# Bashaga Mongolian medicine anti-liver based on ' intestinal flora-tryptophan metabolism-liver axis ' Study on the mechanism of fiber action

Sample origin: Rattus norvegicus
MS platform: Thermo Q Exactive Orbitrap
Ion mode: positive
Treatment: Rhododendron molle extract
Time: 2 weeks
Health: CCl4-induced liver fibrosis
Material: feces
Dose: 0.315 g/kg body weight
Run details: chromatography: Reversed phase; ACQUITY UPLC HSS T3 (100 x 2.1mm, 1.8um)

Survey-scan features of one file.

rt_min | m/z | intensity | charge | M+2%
9.05 | 227.200 | 1.3e6 | - | -
9.05 | 167.143 | 1.3e6 | - | -
9.05 | 185.154 | 1.3e6 | - | -
9.05 | 303.180 | 1.2e6 | - | -
9.05 | 153.127 | 1.2e6 | - | -
9.05 | 171.138 | 1.0e6 | - | -
9.05 | 301.274 | 9.3e5 | - | -
9.05 | 139.112 | 9.2e5 | - | -
9.05 | 735.450 | 8.6e5 | - | -
9.05 | 306.279 | 7.0e5 | - | -
9.05 | 241.216 | 6.2e5 | - | -
9.05 | 255.232 | 5.3e5 | - | -
9.05 | 129.091 | 5.3e5 | - | -
9.05 | 496.399 | 2.6e5 | - | -
9.05 | 630.478 | 2.4e5 | - | -
9.09 | 149.133 | 2.5e6 | - | -
9.09 | 323.273 | 2.4e6 | - | -
9.09 | 163.148 | 2.0e6 | 1 | -
9.09 | 135.117 | 1.9e6 | 1 | -
9.09 | 118.065 | 1.4e6 | - | -
9.09 | 249.185 | 1.3e6 | - | -
9.09 | 213.185 | 1.3e6 | - | -
9.09 | 209.190 | 1.3e6 | - | -
9.09 | 121.101 | 1.2e6 | - | -
9.09 | 263.200 | 1.1e6 | - | -
9.09 | 515.278 | 1.0e6 | - | -
9.09 | 205.195 | 9.5e5 | - | -
9.09 | 205.159 | 9.1e5 | - | -
9.09 | 523.324 | 9.1e5 | - | -
9.09 | 195.138 | 8.2e5 | - | -
9.09 | 367.336 | 8.0e5 | 1 | -
9.09 | 245.226 | 7.8e5 | - | -
9.09 | 109.102 | 7.4e5 | - | -
9.09 | 647.449 | 7.2e5 | 1 | -
9.09 | 337.285 | 7.0e5 | - | -
9.09 | 584.398 | 6.8e5 | - | -
9.09 | 319.224 | 6.5e5 | - | -
9.09 | 223.169 | 6.1e5 | - | -
9.09 | 478.292 | 5.2e5 | - | -
9.09 | 645.432 | 5.0e5 | - | -
9.09 | 485.308 | 4.7e5 | - | -
9.09 | 237.185 | 4.6e5 | - | -
9.09 | 267.268 | 4.2e5 | - | -
9.09 | 228.232 | 4.1e5 | - | -
9.09 | 221.190 | 4.0e5 | - | -
9.09 | 137.133 | 3.9e5 | - | -
9.09 | 303.232 | 3.8e5 | - | -
9.09 | 165.164 | 3.0e5 | - | -
9.09 | 151.112 | 2.7e5 | - | -
9.09 | 557.381 | 2.6e5 | - | -
9.09 | 402.344 | 2.3e5 | - | -
9.09 | 100.014 | 2.1e5 | - | -
9.13 | 513.355 | 9.9e5 | - | -
9.13 | 285.242 | 9.4e5 | - | -
9.13 | 455.352 | 7.7e5 | 1 | -
9.13 | 476.346 | 5.1e5 | - | -
9.13 | 503.335 | 4.9e5 | - | -
9.13 | 473.362 | 4.4e5 | - | -
9.13 | 289.216 | 3.1e5 | - | -
9.13 | 487.340 | 3.1e5 | - | -
9.13 | 627.422 | 2.6e5 | - | -
9.13 | 130.164 | 2.3e5 | - | -
9.16 | 443.316 | 2.4e6 | - | -
9.16 | 467.240 | 2.1e6 | - | -
9.16 | 445.258 | 1.4e6 | - | -
9.16 | 498.400 | 8.3e5 | - | -
9.16 | 413.305 | 6.5e5 | - | -
9.16 | 453.298 | 4.7e5 | - | -
9.16 | 447.347 | 4.0e5 | - | -
9.16 | 389.305 | 3.3e5 | - | -
9.16 | 329.269 | 2.2e5 | - | -
9.20 | 397.310 | 1.1e6 | 1 | -
9.20 | 454.374 | 9.2e5 | - | -
9.20 | 261.221 | 8.2e5 | - | -
9.20 | 251.200 | 2.5e5 | - | -
9.24 | 455.313 | 2.4e6 | 1 | -
9.24 | 450.358 | 2.1e6 | 1 | -
9.24 | 541.334 | 1.8e6 | 1 | -
9.24 | 405.299 | 1.5e6 | - | -
9.24 | 357.300 | 1.3e6 | - | -
9.24 | 339.289 | 7.8e5 | - | -
9.24 | 293.211 | 7.6e5 | - | -
9.24 | 123.117 | 6.4e5 | - | -
9.24 | 415.303 | 6.0e5 | - | -
9.24 | 307.227 | 5.6e5 | - | -
9.24 | 536.379 | 5.3e5 | - | -
9.24 | 524.371 | 4.8e5 | - | -
9.24 | 328.303 | 4.6e5 | - | -
9.24 | 243.211 | 4.0e5 | - | -
9.24 | 393.320 | 4.0e5 | - | -
9.24 | 832.526 | 2.0e5 | - | -
9.24 | 484.275 | 1.9e5 | - | -
9.27 | 213.185 | 2.0e6 | - | -
9.27 | 185.154 | 1.8e6 | - | -
9.27 | 181.159 | 1.8e6 | - | -
9.27 | 199.169 | 1.8e6 | - | -
9.27 | 195.174 | 1.7e6 | - | -
9.27 | 396.219 | 1.7e6 | 1 | -
9.27 | 171.138 | 1.6e6 | - | -
9.27 | 227.200 | 1.5e6 | - | -
9.27 | 209.190 | 1.5e6 | - | -
9.27 | 167.143 | 1.5e6 | - | -
9.27 | 191.179 | 1.4e6 | 1 | -
9.27 | 153.127 | 1.4e6 | - | -
9.27 | 481.292 | 1.3e6 | 1 | -
9.27 | 345.237 | 1.3e6 | - | -
9.27 | 157.122 | 1.2e6 | - | -
9.27 | 349.295 | 1.0e6 | - | -
9.27 | 139.112 | 1.0e6 | - | -
9.27 | 415.357 | 1.0e6 | 1 | -
9.27 | 149.096 | 9.8e5 | - | -
9.27 | 305.268 | 9.3e5 | - | -
9.27 | 286.274 | 9.0e5 | - | -
9.27 | 143.107 | 8.8e5 | - | -
9.27 | 448.341 | 8.1e5 | - | -
9.27 | 241.216 | 7.7e5 | - | -
9.27 | 223.206 | 7.5e5 | - | -
9.27 | 515.371 | 6.8e5 | - | -
9.27 | 125.096 | 6.6e5 | - | -
9.27 | 600.431 | 6.0e5 | - | -
9.27 | 129.091 | 5.7e5 | - | -
9.27 | 366.321 | 5.7e5 | - | -
9.27 | 371.277 | 5.3e5 | - | -
9.27 | 437.221 | 5.1e5 | - | -
9.27 | 115.076 | 4.6e5 | - | -
9.27 | 409.310 | 4.5e5 | - | -
9.27 | 491.373 | 4.2e5 | - | -
9.27 | 291.232 | 3.8e5 | - | -
9.27 | 151.148 | 3.5e5 | - | -
9.27 | 372.290 | 2.8e5 | - | -
9.27 | 395.223 | 2.8e5 | - | -
9.27 | 475.378 | 2.6e5 | - | -
9.27 | 130.164 | 2.3e5 | - | -
9.31 | 411.326 | 2.3e6 | 1 | -
9.31 | 436.339 | 1.9e6 | 1 | -
9.31 | 485.360 | 1.8e6 | 1 | -
9.31 | 396.347 | 1.7e6 | - | -
9.31 | 349.273 | 9.8e5 | 1 | -
9.31 | 397.347 | 8.1e5 | - | -
9.31 | 413.378 | 6.6e5 | - | -
9.31 | 393.348 | 6.3e5 | - | -
9.31 | 405.312 | 6.0e5 | - | -
9.31 | 586.417 | 2.6e5 | - | -
9.31 | 283.242 | 2.1e5 | - | -
9.31 | 117.960 | 2.1e5 | - | -
9.34 | 203.143 | 2.5e6 | 1 | -
9.34 | 457.292 | 2.4e6 | - | -
9.34 | 203.179 | 2.0e6 | - | -
9.34 | 175.148 | 1.6e6 | - | -
9.34 | 231.174 | 1.4e6 | - | -
9.34 | 417.300 | 1.2e6 | - | -
9.34 | 556.405 | 1.1e6 | - | -
9.34 | 133.101 | 1.1e6 | - | -
9.34 | 207.174 | 9.7e5 | - | -
9.34 | 193.159 | 9.6e5 | - | -
9.34 | 215.179 | 8.9e5 | - | -
9.34 | 147.117 | 8.9e5 | - | -
9.34 | 177.127 | 8.6e5 | - | -
9.34 | 173.133 | 8.3e5 | - | -
9.34 | 201.164 | 7.7e5 | - | -
9.34 | 465.298 | 7.5e5 | - | -
9.34 | 159.117 | 7.2e5 | - | -
9.34 | 187.148 | 7.1e5 | - | -
9.34 | 511.352 | 6.2e5 | - | -
9.34 | 119.086 | 6.1e5 | - | -
9.34 | 217.159 | 5.9e5 | - | -
9.34 | 458.332 | 5.8e5 | - | -
9.34 | 379.336 | 5.3e5 | - | -
9.34 | 381.315 | 5.0e5 | - | -
9.34 | 191.143 | 5.0e5 | - | -
9.34 | 213.164 | 5.0e5 | - | -
9.34 | 185.133 | 4.9e5 | - | -
9.34 | 131.086 | 4.5e5 | - | -
9.34 | 285.221 | 3.9e5 | - | -
9.34 | 107.086 | 3.5e5 | - | -
9.34 | 241.195 | 3.5e5 | - | -
9.34 | 471.309 | 3.4e5 | - | -
9.34 | 435.347 | 2.5e5 | - | -
9.34 | 502.358 | 2.4e5 | - | -
9.34 | 558.384 | 2.4e5 | - | -
9.34 | 833.478 | 2.1e5 | - | -
9.38 | 219.174 | 1.8e6 | - | -
9.38 | 331.263 | 1.6e6 | - | -
9.38 | 313.252 | 1.6e6 | - | -
9.38 | 385.310 | 1.5e6 | - | -
9.38 | 217.195 | 1.5e6 | - | -
9.38 | 259.206 | 1.4e6 | - | -
9.38 | 327.268 | 1.3e6 | - | -
9.38 | 205.159 | 8.8e5 | - | -
9.38 | 468.383 | 8.0e5 | - | -
9.38 | 161.133 | 7.5e5 | - | -
9.38 | 145.101 | 6.3e5 | - | -
9.38 | 551.394 | 5.7e5 | - | -
9.38 | 339.268 | 5.4e5 | - | -
9.38 | 375.289 | 5.2e5 | - | -
9.38 | 271.206 | 4.9e5 | - | -
9.38 | 515.334 | 4.4e5 | - | -
9.38 | 465.334 | 4.1e5 | - | -
9.38 | 263.201 | 3.7e5 | - | -
9.38 | 338.269 | 3.6e5 | - | -
